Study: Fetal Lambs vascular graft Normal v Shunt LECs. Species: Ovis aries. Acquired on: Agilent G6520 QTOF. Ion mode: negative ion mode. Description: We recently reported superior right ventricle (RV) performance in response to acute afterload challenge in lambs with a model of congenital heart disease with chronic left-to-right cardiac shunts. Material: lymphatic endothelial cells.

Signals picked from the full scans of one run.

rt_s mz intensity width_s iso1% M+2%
29 235.013 3.8e3 9 - -
31 202.987 1.8e3 8 - -
33 235.003 4.0e3 16 - -
35 249.011 7.4e3 12 - -
37 193.031 2.3e3 11 - -
38 291.198 1.9e3 80 - -
43 304.988 2.0e3 90 - -
43 201.112 1.8e3 72 - -
47 242.966 5.6e3 9 - -
49 193.034 2.4e3 15 - -
69 248.973 1.8e4 25 6 -
70 311.172 1.9e3 11 - -
71 249.015 7.4e3 11 11 -
76 325.185 2.1e3 45 - -
81 305.219 1.9e3 45 - -
84 193.032 2.1e3 22 - -
85 284.267 1.7e3 57 - -
87 235.009 4.2e3 13 - -
93 311.169 2.0e3 37 - -
93 291.200 1.8e3 18 - -
96 121.034 1.7e3 89 - -
99 265.149 1.7e3 13 21 -
100 248.972 1.7e4 25 - -
100 336.327 4.5e3 9 32 -
100 242.176 2.2e3 8 - -
100 291.196 1.7e3 22 26 -
101 249.015 7.2e3 15 - -
101 417.318 1.7e3 9 - -
102 305.215 1.8e3 7 - -
106 235.007 6.2e3 4 - -
107 233.045 2.5e3 75 - -
109 221.020 4.8e3 11 - -
112 232.923 2.7e3 13 20 15
113 122.968 2.6e3 16 - -
114 966.001 1.5e5 20 - -
114 866.006 3.9e3 20 - -
114 188.940 2.5e3 14 - -
118 396.839 2.0e3 26 - -
118 598.516 1.8e3 8 - -
119 433.295 3.5e3 18 36 -
119 599.527 3.2e3 7 39 33
119 571.495 2.1e3 6 39 -
119 626.548 2.1e3 8 - -
119 627.554 2.1e3 7 - -
120 915.597 3.5e3 16 67 -
120 609.555 2.6e3 9 51 14
121 59.014 7.2e3 24 - -
121 623.571 5.0e3 8 39 -
121 595.541 3.5e3 10 41 -
121 426.357 2.9e3 19 38 -
122 417.320 6.1e3 18 27 -
122 396.348 3.4e3 10 - -
122 651.601 2.1e3 9 42 -
123 563.550 9.4e3 14 43 -
123 396.346 3.6e3 17 32 -
123 192.994 3.5e3 39 - -
123 389.288 1.9e3 20 - -
124 535.520 6.7e3 15 36 8
124 591.581 3.4e3 14 46 -
126 223.134 1.7e4 20 15 -
126 157.123 1.1e4 24 12 -
126 242.176 1.1e4 18 18 -
126 563.340 3.4e3 20 - -
126 655.420 2.8e3 17 45 -
126 334.311 2.7e3 16 25 -
126 364.357 2.6e3 15 - -
126 381.227 2.3e3 23 38 -
126 166.063 2.0e3 9 - -
126 352.853 1.9e3 7 - -
127 336.327 1.7e5 17 - -
127 308.295 9.7e3 16 26 -
127 207.010 6.0e3 24 - -
128 585.342 7.4e3 18 39 -
128 366.338 4.5e3 16 28 -
128 193.025 3.1e3 7 - -
128 284.268 3.0e3 47 20 -
128 390.813 1.9e3 19 - -
129 354.853 2.0e3 19 - -
130 337.330 3.9e4 17 17 -
130 996.011 1.8e4 46 25 6
130 123.012 6.1e3 23 - -
130 386.818 2.5e3 14 - -
130 564.342 1.9e3 19 - -
130 219.175 1.8e3 20 - -
131 205.160 6.7e3 17 16 -
131 388.819 2.3e3 12 - -
132 388.814 2.4e3 16 - -
134 221.023 8.9e3 20 10 -
134 179.014 3.1e3 23 - -
135 249.016 4.7e3 15 - -
135 121.031 1.8e3 30 - -
136 311.168 1.8e3 6 - -
138 263.038 2.6e3 18 - -
138 410.857 2.5e3 94 28 74
140 121.039 2.7e3 4 - -
141 408.861 2.3e3 85 - -
144 188.939 3.3e3 8 - -
145 201.025 1.0e4 35 21 -
146 187.006 5.0e3 18 - -
146 116.960 2.8e3 26 - -
